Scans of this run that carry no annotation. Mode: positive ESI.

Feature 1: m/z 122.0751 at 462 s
STRONG [over 30%]	105.050
MEDIUM [10 to 30%]	122.075 106.053 79.038
WEAK [up to 10%]	107.924 103.035

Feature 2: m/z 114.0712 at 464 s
STRONG [over 30%]	114.070
MEDIUM [10 to 30%]	111.991 107.992 74.918
WEAK [up to 10%]	98.985 92.929

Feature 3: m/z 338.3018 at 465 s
STRONG [over 30%]	338.301
MEDIUM [10 to 30%]	303.269 156.111 142.103 135.092 111.097 97.082 95.068 85.083 83.068
WEAK [up to 10%]	321.282 247.213 184.863 177.143

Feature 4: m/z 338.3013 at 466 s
STRONG [over 30%]	338.302
MEDIUM [10 to 30%]	322.276 321.276 114.074 83.067
WEAK [up to 10%]	303.270 191.151 181.133 149.110 128.087 111.096 109.079 97.047 81.052

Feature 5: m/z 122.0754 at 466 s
STRONG [over 30%]	105.051
MEDIUM [10 to 30%]	122.074 106.054

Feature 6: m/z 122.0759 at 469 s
STRONG [over 30%]	122.077 105.051
MEDIUM [10 to 30%]	79.037
WEAK [up to 10%]	106.056

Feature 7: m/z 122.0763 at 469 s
STRONG [over 30%]	105.051
MEDIUM [10 to 30%]	122.076 106.053
WEAK [up to 10%]	104.044 103.035 79.037

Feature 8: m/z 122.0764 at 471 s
STRONG [over 30%]	122.075 105.050
MEDIUM [10 to 30%]	106.056
WEAK [up to 10%]	105.125 103.028 94.047 78.024

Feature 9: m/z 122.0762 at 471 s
STRONG [over 30%]	122.079 105.050
MEDIUM [10 to 30%]	103.035
WEAK [up to 10%]	106.051 80.912

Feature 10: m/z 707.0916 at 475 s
STRONG [over 30%]	707.092
WEAK [up to 10%]	447.068 429.035 373.050 358.990 357.036 356.034 301.019 300.030 240.067 227.012 226.018 225.017 167.033

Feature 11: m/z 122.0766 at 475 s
STRONG [over 30%]	122.077 105.050
MEDIUM [10 to 30%]	106.054
WEAK [up to 10%]	103.037 79.036

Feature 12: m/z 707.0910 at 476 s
STRONG [over 30%]	707.092
WEAK [up to 10%]	432.044 431.045 430.044 373.046 371.055 355.029 301.027 300.022 299.028 297.049 286.971 284.982 225.022

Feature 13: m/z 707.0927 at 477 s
STRONG [over 30%]	707.092
WEAK [up to 10%]	705.416 564.440 431.051 421.991 373.051 372.070 371.059 360.977 357.021 355.031 342.118 227.003 224.042

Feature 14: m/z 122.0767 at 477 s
STRONG [over 30%]	105.052
MEDIUM [10 to 30%]	122.077
WEAK [up to 10%]	106.053 103.043 80.046

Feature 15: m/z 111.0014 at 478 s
STRONG [over 30%]	105.996 96.991 87.985
WEAK [up to 10%]	108.999 106.992 98.987 97.987 83.977 79.980

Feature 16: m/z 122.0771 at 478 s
STRONG [over 30%]	122.075 105.051
MEDIUM [10 to 30%]	106.050 104.041
WEAK [up to 10%]	103.039

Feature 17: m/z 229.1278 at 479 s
STRONG [over 30%]	229.130
MEDIUM [10 to 30%]	143.008 112.053
WEAK [up to 10%]	186.907 182.082 158.093 83.070

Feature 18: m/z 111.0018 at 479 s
STRONG [over 30%]	105.997 96.991
MEDIUM [10 to 30%]	89.984 87.985
WEAK [up to 10%]	98.987 97.990 97.119 96.945 78.982

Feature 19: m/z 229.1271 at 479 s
STRONG [over 30%]	229.129
MEDIUM [10 to 30%]	183.061 181.070 118.952 86.077
WEAK [up to 10%]	211.082 145.934 87.083

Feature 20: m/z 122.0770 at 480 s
STRONG [over 30%]	105.052
MEDIUM [10 to 30%]	106.054
WEAK [up to 10%]	103.036 79.038

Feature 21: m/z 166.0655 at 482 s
STRONG [over 30%]	166.065 120.061
MEDIUM [10 to 30%]	149.035 121.066
WEAK [up to 10%]	149.005 84.025 83.097 83.020

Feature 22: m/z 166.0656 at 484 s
STRONG [over 30%]	120.061
MEDIUM [10 to 30%]	166.065 121.067
WEAK [up to 10%]	150.050 148.067 131.028 126.936 125.072 117.091 107.036 83.041

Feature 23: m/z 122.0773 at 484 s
STRONG [over 30%]	105.051
MEDIUM [10 to 30%]	122.076 106.062
WEAK [up to 10%]	104.982 104.039 103.036 103.009 95.020 79.035

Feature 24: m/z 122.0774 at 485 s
STRONG [over 30%]	105.051
MEDIUM [10 to 30%]	122.077 106.054
WEAK [up to 10%]	104.948 104.045 103.033 100.992 79.039

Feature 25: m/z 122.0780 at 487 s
STRONG [over 30%]	122.078 105.053
MEDIUM [10 to 30%]	106.056
WEAK [up to 10%]	103.037 79.037

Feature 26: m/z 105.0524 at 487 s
STRONG [over 30%]	105.052
MEDIUM [10 to 30%]	103.034 79.036 77.034
WEAK [up to 10%]	76.918

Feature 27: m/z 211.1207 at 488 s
STRONG [over 30%]	211.119
MEDIUM [10 to 30%]	158.014 98.041 86.078
WEAK [up to 10%]	186.045 183.118 164.061 123.062 115.036 114.070

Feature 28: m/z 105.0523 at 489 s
STRONG [over 30%]	105.053
MEDIUM [10 to 30%]	103.036

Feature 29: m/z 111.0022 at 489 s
STRONG [over 30%]	105.997 96.992 87.989 86.988
MEDIUM [10 to 30%]	106.996 79.980

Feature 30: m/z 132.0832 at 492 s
STRONG [over 30%]	132.082 86.079
WEAK [up to 10%]	126.950 115.933 112.001 111.001 105.996 96.993

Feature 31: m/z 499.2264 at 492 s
STRONG [over 30%]	499.222
MEDIUM [10 to 30%]	496.809 287.965 148.943
WEAK [up to 10%]	344.982 343.772 284.768 282.780 272.858 247.108 237.158 231.088 181.078 90.961

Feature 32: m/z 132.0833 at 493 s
STRONG [over 30%]	86.080
MEDIUM [10 to 30%]	132.084
WEAK [up to 10%]	115.939 115.066 101.000 87.083

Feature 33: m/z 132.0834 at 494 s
STRONG [over 30%]	132.085 86.079
WEAK [up to 10%]	121.946 120.068 119.009 115.950 111.002 87.990

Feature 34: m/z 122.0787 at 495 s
STRONG [over 30%]	105.052
MEDIUM [10 to 30%]	122.078
WEAK [up to 10%]	106.055 105.028 103.038

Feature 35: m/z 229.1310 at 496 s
STRONG [over 30%]	229.131
WEAK [up to 10%]	201.066 183.127 181.075 154.040 147.114 141.966 125.048 95.071 90.970 86.080

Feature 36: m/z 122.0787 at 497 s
STRONG [over 30%]	122.079 105.053
MEDIUM [10 to 30%]	103.036
WEAK [up to 10%]	117.986 106.057

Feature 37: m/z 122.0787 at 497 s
STRONG [over 30%]	105.054
MEDIUM [10 to 30%]	122.080 106.057
WEAK [up to 10%]	79.038

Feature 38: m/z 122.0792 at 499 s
STRONG [over 30%]	122.078 105.053
WEAK [up to 10%]	106.056 103.036

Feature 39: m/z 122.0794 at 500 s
STRONG [over 30%]	105.053
MEDIUM [10 to 30%]	122.079
WEAK [up to 10%]	106.059 103.036 79.038

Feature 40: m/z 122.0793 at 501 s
STRONG [over 30%]	105.053
MEDIUM [10 to 30%]	122.081
WEAK [up to 10%]	103.038 79.046

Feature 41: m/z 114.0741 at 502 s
STRONG [over 30%]	114.073
MEDIUM [10 to 30%]	98.995 97.032

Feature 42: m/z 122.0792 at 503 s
STRONG [over 30%]	105.053
MEDIUM [10 to 30%]	122.080
WEAK [up to 10%]	106.053 103.043 79.039

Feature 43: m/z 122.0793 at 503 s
STRONG [over 30%]	122.081 105.054
MEDIUM [10 to 30%]	79.041
WEAK [up to 10%]	104.965

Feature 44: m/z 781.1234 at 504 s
STRONG [over 30%]	781.123
MEDIUM [10 to 30%]	284.982 225.019
WEAK [up to 10%]	447.082 372.075 371.072 359.002 356.041 355.038 300.042 297.053 283.003 227.015 223.046

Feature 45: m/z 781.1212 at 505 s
STRONG [over 30%]	781.121
WEAK [up to 10%]	447.074 430.054 373.067 372.072 371.070 357.042 356.039 355.037 300.035 299.048 284.982 223.043 91.042

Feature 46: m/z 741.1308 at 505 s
STRONG [over 30%]	358.998 299.034 225.021 167.036
MEDIUM [10 to 30%]	503.067 430.056 429.048 415.002 359.999 355.037 326.936 300.035 239.074 149.029

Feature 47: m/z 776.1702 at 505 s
STRONG [over 30%]	503.065 445.077 429.057 372.064 371.070 357.034 355.040 299.035 284.983 225.021 223.044
MEDIUM [10 to 30%]	358.995 297.057 266.970

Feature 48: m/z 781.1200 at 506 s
STRONG [over 30%]	781.123
MEDIUM [10 to 30%]	374.061 371.068 301.036
WEAK [up to 10%]	373.065 360.983 358.994 356.041 355.043 299.040 284.976 225.021 209.006 80.931

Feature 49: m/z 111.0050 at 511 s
STRONG [over 30%]	106.000 96.996
MEDIUM [10 to 30%]	97.983 88.988 87.989
WEAK [up to 10%]	106.995 92.932

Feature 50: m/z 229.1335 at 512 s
STRONG [over 30%]	229.132
MEDIUM [10 to 30%]	193.141 183.138 181.082
WEAK [up to 10%]	211.109 201.959 186.023 148.096 142.975 113.118 109.085 97.010 87.081 81.054

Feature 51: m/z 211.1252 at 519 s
STRONG [over 30%]	211.125
MEDIUM [10 to 30%]	138.110 110.049 98.046 86.081
WEAK [up to 10%]	183.135 168.076 152.090 114.073 101.054

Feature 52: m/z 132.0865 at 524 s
STRONG [over 30%]	132.087 86.081
MEDIUM [10 to 30%]	121.953
WEAK [up to 10%]	120.007 110.000 87.085

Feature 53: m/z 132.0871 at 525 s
STRONG [over 30%]	86.083
MEDIUM [10 to 30%]	132.085 96.994
WEAK [up to 10%]	123.949 121.955 120.011 117.944 111.009 90.042

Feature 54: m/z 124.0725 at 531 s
STRONG [over 30%]	124.074
WEAK [up to 10%]	107.063 106.060 83.047 79.040

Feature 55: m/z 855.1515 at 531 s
STRONG [over 30%]	855.151
MEDIUM [10 to 30%]	446.092 373.080 372.079 371.080 356.048 355.045 297.061
WEAK [up to 10%]	447.093 430.064 374.057 301.035 299.043 285.988

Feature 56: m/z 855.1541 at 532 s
STRONG [over 30%]	855.153
MEDIUM [10 to 30%]	373.076 372.079 371.075 299.042 225.027
WEAK [up to 10%]	447.090 446.094 445.092 357.049 356.049 355.044 284.990 223.043

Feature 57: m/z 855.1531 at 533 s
STRONG [over 30%]	855.152
MEDIUM [10 to 30%]	445.097 373.072 372.073 371.077 357.044 355.045 239.081 225.026
WEAK [up to 10%]	447.091 431.058 430.057 359.008 167.045

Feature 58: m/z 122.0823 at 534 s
STRONG [over 30%]	105.056
MEDIUM [10 to 30%]	122.082
WEAK [up to 10%]	105.031 103.045

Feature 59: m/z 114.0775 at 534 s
STRONG [over 30%]	114.076
MEDIUM [10 to 30%]	98.994
WEAK [up to 10%]	96.070 79.039

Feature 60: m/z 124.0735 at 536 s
STRONG [over 30%]	124.073
WEAK [up to 10%]	106.060 106.045 105.058

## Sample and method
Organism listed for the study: Homo sapiens
MS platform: maXis
Study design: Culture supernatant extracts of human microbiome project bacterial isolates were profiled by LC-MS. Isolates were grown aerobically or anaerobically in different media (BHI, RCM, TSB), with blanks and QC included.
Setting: aerobic
Method: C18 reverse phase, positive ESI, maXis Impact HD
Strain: Enterococcus faecalis R712
Material: culture supernatant
Medium: tryptic soy broth
Extract: SPE, 100% methanol elution
Data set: HMP cultures full set
